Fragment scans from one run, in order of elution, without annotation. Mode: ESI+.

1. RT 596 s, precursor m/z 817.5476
strong (> 40 %): 817.5518
medium (10–40 %): 81.0309, 309.2835, 536.8506, 670.4929, 738.5051, 814.0617, 814.5248, 815.5940, 816.0394

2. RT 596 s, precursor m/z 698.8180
strong (> 40 %): 696.1328, 696.4666, 696.7955
medium (10–40 %): 380.2556, 695.4877
weak (≤ 10 %): 175.1294, 228.1460, 301.6990, 316.7162, 696.1946

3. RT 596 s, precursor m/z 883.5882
strong (> 40 %): 883.5781
medium (10–40 %): 223.1005, 795.5308, 796.0333, 796.5353, 848.5627, 849.0703, 879.5939, 880.6479, 881.5773

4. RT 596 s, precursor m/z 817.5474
strong (> 40 %): 817.5446
medium (10–40 %): 309.2794, 815.0588
weak (≤ 10 %): 283.2704, 376.2520, 568.7772, 782.5318, 789.5663, 814.5413, 815.5547

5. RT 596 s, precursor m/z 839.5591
strong (> 40 %): 839.5631
medium (10–40 %): 309.2779, 485.3600, 571.7219, 589.5836, 805.1116, 835.5482, 836.0958, 837.6284, 837.8425

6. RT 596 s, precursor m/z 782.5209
strong (> 40 %): 782.5232
medium (10–40 %): 207.0475, 274.1001, 309.2698, 327.9399, 643.5259, 679.7408, 779.5117, 779.5755, 780.5264

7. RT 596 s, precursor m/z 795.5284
strong (> 40 %): 795.5366
medium (10–40 %): 264.1474, 283.2555, 309.2805, 735.3956, 792.0305, 793.5554
weak (≤ 10 %): 778.9973, 792.5195, 793.7784

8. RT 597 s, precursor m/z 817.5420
strong (> 40 %): 817.5472
weak (≤ 10 %): 283.2575, 309.2838, 738.4957, 783.0375, 813.5373, 814.5444, 815.0009, 815.0658, 815.6384

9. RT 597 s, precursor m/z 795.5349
strong (> 40 %): 795.5318
medium (10–40 %): 309.2757, 661.5132, 769.1953, 791.5284, 793.0478
weak (≤ 10 %): 325.2691, 520.6747, 741.0323, 764.7192

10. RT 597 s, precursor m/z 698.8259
strong (> 40 %): 696.1345, 696.4669, 696.7996
medium (10–40 %): 157.1120, 186.1250, 247.8266, 273.1919, 313.2064, 345.2389, 697.1615

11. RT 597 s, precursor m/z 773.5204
strong (> 40 %): 773.5209
medium (10–40 %): 309.2770, 769.5129, 770.0184, 770.3353, 770.5327, 771.3456, 771.6139
weak (≤ 10 %): 197.0619, 770.4838

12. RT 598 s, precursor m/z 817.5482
strong (> 40 %): 817.5474
medium (10–40 %): 815.0634
weak (≤ 10 %): 283.2563, 309.2767, 581.3817, 738.4911, 813.6170, 814.5234, 815.2214, 815.5800

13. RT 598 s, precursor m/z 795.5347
strong (> 40 %): 795.5308
medium (10–40 %): 791.5352, 793.0480
weak (≤ 10 %): 129.1042, 309.2739, 310.2806, 422.4314, 479.0575, 764.0400, 792.0069

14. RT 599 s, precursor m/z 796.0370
strong (> 40 %): 796.0329
medium (10–40 %): 309.2764, 793.0463
weak (≤ 10 %): 239.0939, 499.0100, 670.3243, 714.4769, 716.4998, 761.1138, 792.9719

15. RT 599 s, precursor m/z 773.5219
strong (> 40 %): 773.5173
medium (10–40 %): 771.5382
weak (≤ 10 %): 217.1033, 309.2847, 487.2982, 769.4943, 769.6734, 769.9045, 770.2465, 771.0293

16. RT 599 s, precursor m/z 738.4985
strong (> 40 %): 738.4953
medium (10–40 %): 233.1772, 684.8336, 735.0229, 735.3077, 735.4658, 736.4822, 736.5322, 736.5894, 736.9747

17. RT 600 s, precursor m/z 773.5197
strong (> 40 %): 773.5214
medium (10–40 %): 769.9332
weak (≤ 10 %): 240.1293, 309.2823, 690.5036, 724.8317, 738.9962, 743.9500, 769.5236, 770.5068

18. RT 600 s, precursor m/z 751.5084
strong (> 40 %): 751.5087
medium (10–40 %): 749.8323
weak (≤ 10 %): 87.0561, 89.0578, 336.7300, 488.8481, 685.4251, 702.5419, 749.4941, 749.5552

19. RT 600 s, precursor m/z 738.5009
strong (> 40 %): 738.5001
medium (10–40 %): 309.2793, 735.5068, 736.4721
weak (≤ 10 %): 123.0799, 286.3001, 389.3126, 408.2617, 652.9297, 706.4868

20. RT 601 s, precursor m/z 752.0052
strong (> 40 %): 752.0098
weak (≤ 10 %): 309.2823, 495.3620, 585.2213, 663.4897, 667.4804, 748.4891, 749.4929, 749.5260, 750.0278

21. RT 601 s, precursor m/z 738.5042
strong (> 40 %): 738.4993
medium (10–40 %): 217.1050, 283.2749, 309.2781, 413.6725, 687.5025, 706.8228, 711.1517
weak (≤ 10 %): 681.4958, 699.4741

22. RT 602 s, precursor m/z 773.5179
strong (> 40 %): 773.5215
medium (10–40 %): 771.0375
weak (≤ 10 %): 110.0717, 309.2786, 310.2841, 663.4432, 670.2274, 686.4108, 739.0009, 769.5400

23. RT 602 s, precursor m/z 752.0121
strong (> 40 %): 752.0016
medium (10–40 %): 87.0556, 309.2749, 685.4389, 695.1123, 725.8041, 749.4949, 749.8404
weak (≤ 10 %): 127.0787, 750.1898

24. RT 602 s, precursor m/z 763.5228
strong (> 40 %): 101.0713
medium (10–40 %): 309.2842, 706.4885, 760.5114, 761.0178, 761.5187
weak (≤ 10 %): 310.2859, 706.1650, 706.8176, 762.0214

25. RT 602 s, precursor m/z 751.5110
strong (> 40 %): 751.5038
medium (10–40 %): 87.0579, 749.8333
weak (≤ 10 %): 309.2818, 685.4325, 691.9281, 699.1694, 716.5153, 725.4846, 749.5093

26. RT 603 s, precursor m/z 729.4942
strong (> 40 %): 685.4366, 686.4400
medium (10–40 %): 687.4417, 729.4928
weak (≤ 10 %): 685.3524, 688.4473, 703.4573, 725.8230, 726.4547, 726.5009

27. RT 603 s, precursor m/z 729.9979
strong (> 40 %): 685.4355, 686.4387
medium (10–40 %): 687.4467, 729.9946
weak (≤ 10 %): 685.3605, 688.4498, 706.4817, 726.1641, 726.4890, 727.5241

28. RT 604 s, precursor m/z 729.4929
strong (> 40 %): 685.4363, 686.4414
medium (10–40 %): 687.4444, 729.4935
weak (≤ 10 %): 309.2795, 725.4977, 725.8418, 726.1617, 726.4577, 726.8339

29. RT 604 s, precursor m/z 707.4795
strong (> 40 %): 707.4822
medium (10–40 %): 705.4714, 705.8160
weak (≤ 10 %): 199.9214, 310.2984, 481.3075, 512.3845, 607.3874, 704.4946, 705.1434

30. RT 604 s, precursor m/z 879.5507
strong (> 40 %): 217.1053
medium (10–40 %): 795.5340
weak (≤ 10 %): 150.0997, 218.1082, 219.1128, 707.4628, 713.3358, 796.0450, 797.0440, 876.5861

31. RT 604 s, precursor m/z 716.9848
strong (> 40 %): 715.4844, 716.9872
medium (10–40 %): 108.0845, 285.8496, 309.2774, 322.1992, 561.3643, 659.4518, 714.0165, 714.5247

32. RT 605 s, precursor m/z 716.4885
strong (> 40 %): 177.1046, 247.1639, 272.1827, 283.2610, 305.2022, 309.2977, 552.3387, 685.4481, 703.7928, 714.4593

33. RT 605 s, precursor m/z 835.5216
strong (> 40 %): 173.0785
medium (10–40 %): 174.0814, 751.5098, 752.0217, 752.5085
weak (≤ 10 %): 512.6746, 526.2482, 685.4354, 704.4967, 833.5627

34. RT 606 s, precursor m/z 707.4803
strong (> 40 %): 707.4807
weak (≤ 10 %): 117.0951, 175.1344, 310.2839, 663.4672, 703.9702, 704.8252, 705.0016, 705.4839, 705.8074

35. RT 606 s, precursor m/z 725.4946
strong (> 40 %): 685.4346, 686.4409
medium (10–40 %): 687.4412, 725.5015
weak (≤ 10 %): 439.2024, 495.2659, 551.3262, 607.3879, 663.4534, 688.4436

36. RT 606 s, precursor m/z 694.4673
strong (> 40 %): 694.4673
medium (10–40 %): 117.0873, 190.8996, 302.2079, 309.2956, 379.7603, 692.4542
weak (≤ 10 %): 157.1226, 429.2780, 656.9951

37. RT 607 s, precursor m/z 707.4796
strong (> 40 %): 707.4806
weak (≤ 10 %): 283.2693, 309.2802, 351.7236, 694.5826, 704.4689, 704.4981, 705.4599, 705.5020, 705.8086

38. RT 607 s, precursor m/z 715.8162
strong (> 40 %): 715.8107
medium (10–40 %): 255.1517, 284.2674, 309.2836, 467.3195, 524.3391, 685.4580, 686.0722, 712.2827, 713.5142

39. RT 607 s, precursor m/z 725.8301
strong (> 40 %): 685.4363, 686.4380
medium (10–40 %): 687.4445
weak (≤ 10 %): 309.2782, 496.2735, 551.3226, 663.4431, 664.4767, 685.3446, 725.8323

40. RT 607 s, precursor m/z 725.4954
strong (> 40 %): 685.4369
medium (10–40 %): 663.4589, 686.4385, 725.4927
weak (≤ 10 %): 271.8352, 309.2816, 495.2680, 664.4567, 687.4431, 723.8539

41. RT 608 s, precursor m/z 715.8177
strong (> 40 %): 715.8182
medium (10–40 %): 261.1290, 712.9789
weak (≤ 10 %): 175.1352, 271.1562, 350.2224, 358.2489, 380.2701, 403.2532, 555.3822

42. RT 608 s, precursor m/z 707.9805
strong (> 40 %): 706.1483, 706.4800, 707.9850
weak (≤ 10 %): 99.0846, 117.0958, 672.4642, 704.5009, 705.4982, 705.8165, 706.0140

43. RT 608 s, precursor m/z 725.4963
strong (> 40 %): 685.4351, 686.4401
medium (10–40 %): 725.4960
weak (≤ 10 %): 496.2626, 551.3357, 663.4563, 687.4505, 688.4473, 694.4767, 706.1307

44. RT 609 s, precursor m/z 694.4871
strong (> 40 %): 137.1459, 196.1319, 244.1746, 273.1827, 284.1749, 310.2865, 384.1331, 673.5274, 692.4512, 692.5170

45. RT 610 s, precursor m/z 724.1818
strong (> 40 %): 685.4370
medium (10–40 %): 686.4390
weak (≤ 10 %): 217.1096, 409.2696, 551.3351, 663.4504, 687.4362, 695.4801, 706.5284, 711.1860

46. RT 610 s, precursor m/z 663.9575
strong (> 40 %): 663.9519
medium (10–40 %): 251.0305, 283.1424, 347.0040, 383.1470, 440.2087, 495.2691, 551.3197, 607.3903
weak (≤ 10 %): 327.0770

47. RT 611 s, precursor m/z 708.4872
strong (> 40 %): 706.1466, 706.4821, 706.8154, 708.4813
weak (≤ 10 %): 137.1068, 157.1024, 309.2936, 318.9810, 706.0466, 706.5440

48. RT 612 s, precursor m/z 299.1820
strong (> 40 %): 299.1836
weak (≤ 10 %): 119.0625, 133.0825, 142.0773, 177.1097, 249.1770, 251.0443, 283.1735, 284.1815, 297.1316

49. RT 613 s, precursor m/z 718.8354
strong (> 40 %): 715.4805, 715.8136, 716.4886
medium (10–40 %): 117.0869, 175.1317, 685.4841, 715.9910, 716.1490, 716.4272, 716.9867

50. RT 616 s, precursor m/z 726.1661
strong (> 40 %): 726.1630
medium (10–40 %): 685.4344, 686.4404
weak (≤ 10 %): 295.8567, 331.1974, 583.4160, 679.4405, 723.5187, 723.8462, 724.1930

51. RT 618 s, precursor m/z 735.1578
strong (> 40 %): 735.1599
medium (10–40 %): 193.0324, 257.1633, 267.1705, 418.0409, 424.0357, 487.3233, 524.6575, 733.1631, 733.5182

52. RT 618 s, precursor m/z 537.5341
strong (> 40 %): 282.2801, 537.5288
medium (10–40 %): 185.1179, 283.2917, 299.3221, 300.3108, 535.3179
weak (≤ 10 %): 198.9974, 478.0816, 489.8044

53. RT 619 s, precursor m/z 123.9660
strong (> 40 %): 82.0684, 83.0617, 95.0816, 97.0748, 123.9635

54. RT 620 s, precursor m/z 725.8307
strong (> 40 %): 725.8314
medium (10–40 %): 685.4413
weak (≤ 10 %): 87.0458, 267.8412, 389.2462, 525.3530, 641.9360, 686.4481, 723.5114, 723.8537

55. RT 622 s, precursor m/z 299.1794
strong (> 40 %): 299.1834
weak (≤ 10 %): 108.0854, 147.0103, 162.0448, 214.1780, 283.1591, 283.1820, 284.1898, 293.9828, 297.1692

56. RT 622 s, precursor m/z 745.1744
strong (> 40 %): 745.1715
medium (10–40 %): 743.5160
weak (≤ 10 %): 157.1234, 233.1437, 725.4803, 725.8175, 730.6718, 741.5289, 742.2089, 742.5225

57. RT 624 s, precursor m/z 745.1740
strong (> 40 %): 745.1777
medium (10–40 %): 239.0890, 325.2124, 492.6506, 505.3239, 609.0805, 703.8093, 725.8232, 726.1691
weak (≤ 10 %): 322.2050

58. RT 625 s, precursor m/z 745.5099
strong (> 40 %): 745.5134
medium (10–40 %): 186.1228, 305.8756, 726.1730
weak (≤ 10 %): 215.1828, 220.9985, 323.2319, 666.4639, 743.2062, 743.6971

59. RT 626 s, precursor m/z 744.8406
strong (> 40 %): 744.8442
weak (≤ 10 %): 117.0908, 327.0483, 360.8850, 390.2494, 503.3405, 605.4024, 725.8289, 728.9915, 742.8572

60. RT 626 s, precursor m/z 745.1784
strong (> 40 %): 745.1763
weak (≤ 10 %): 87.0456, 244.1663, 662.4512, 725.4761, 728.5535, 738.1951, 741.3509, 743.1951, 743.5233

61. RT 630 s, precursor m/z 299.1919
strong (> 40 %): 167.9829, 173.0199, 174.0133, 203.1291, 204.9100, 210.9930, 251.0404, 253.1730, 297.1528
medium (10–40 %): 230.9700
